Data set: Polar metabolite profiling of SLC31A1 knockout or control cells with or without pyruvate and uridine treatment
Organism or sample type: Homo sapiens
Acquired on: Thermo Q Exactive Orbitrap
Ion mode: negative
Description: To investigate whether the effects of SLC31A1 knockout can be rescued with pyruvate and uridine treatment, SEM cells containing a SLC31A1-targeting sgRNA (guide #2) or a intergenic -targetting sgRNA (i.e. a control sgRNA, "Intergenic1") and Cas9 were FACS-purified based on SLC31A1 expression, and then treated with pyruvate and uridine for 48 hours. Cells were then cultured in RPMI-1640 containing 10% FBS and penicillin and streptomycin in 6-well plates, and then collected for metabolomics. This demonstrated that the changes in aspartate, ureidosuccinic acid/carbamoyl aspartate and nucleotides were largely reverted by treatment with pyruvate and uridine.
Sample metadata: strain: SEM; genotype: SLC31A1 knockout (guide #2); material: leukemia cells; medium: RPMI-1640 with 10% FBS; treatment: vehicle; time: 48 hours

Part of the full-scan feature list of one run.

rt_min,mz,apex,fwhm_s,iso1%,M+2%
4.12,168.046,2.1e6,16,-,-
4.12,139.023,1.9e6,21,-,-
4.12,176.984,1.8e6,12,-,-
4.13,258.010,7.8e6,6,-,-
4.14,87.996,2.9e6,10,-,-
4.16,153.993,9.2e6,4,-,-
4.16,304.978,8.1e6,84,-,-
4.16,258.999,2.2e6,7,-,-
4.18,258.019,2.8e6,7,-,-
4.19,258.093,5.9e6,6,-,-
4.21,243.985,2.4e6,12,-,-
4.21,184.023,2.3e6,16,-,-
4.24,275.972,5.2e6,93,-,-
4.24,229.959,4.6e6,87,-,-
4.24,123.986,3.1e6,81,-,-
4.24,189.992,2.4e6,10,-,-
4.24,229.016,2.3e6,6,-,-
4.24,212.018,2.2e6,29,-,-
4.24,108.004,1.7e6,24,-,-
4.26,258.089,5.2e6,4,-,-
4.26,106.996,5.0e6,10,-,-
4.26,215.988,2.2e6,31,-,-
4.28,395.049,1.8e6,14,-,-
4.29,259.970,3.3e6,7,-,-
4.29,258.098,2.6e6,9,-,-
4.31,134.007,3.7e6,71,-,-
4.31,175.486,2.8e6,12,-,-
4.31,153.989,2.3e6,28,-,-
4.31,197.481,2.0e6,22,-,-
4.31,257.864,1.9e6,9,-,-
4.34,139.989,2.1e7,16,-,-
4.34,153.993,9.9e6,10,-,-
4.34,212.984,5.6e6,99,-,-
4.34,214.995,4.7e6,15,-,-
4.34,235.977,1.8e6,7,-,-
4.36,110.991,3.1e7,18,-,-
4.36,394.757,3.9e6,28,-,-
4.38,307.023,2.4e6,30,-,-
4.39,152.989,2.0e8,121,-,-
4.39,230.990,3.5e7,107,-,-
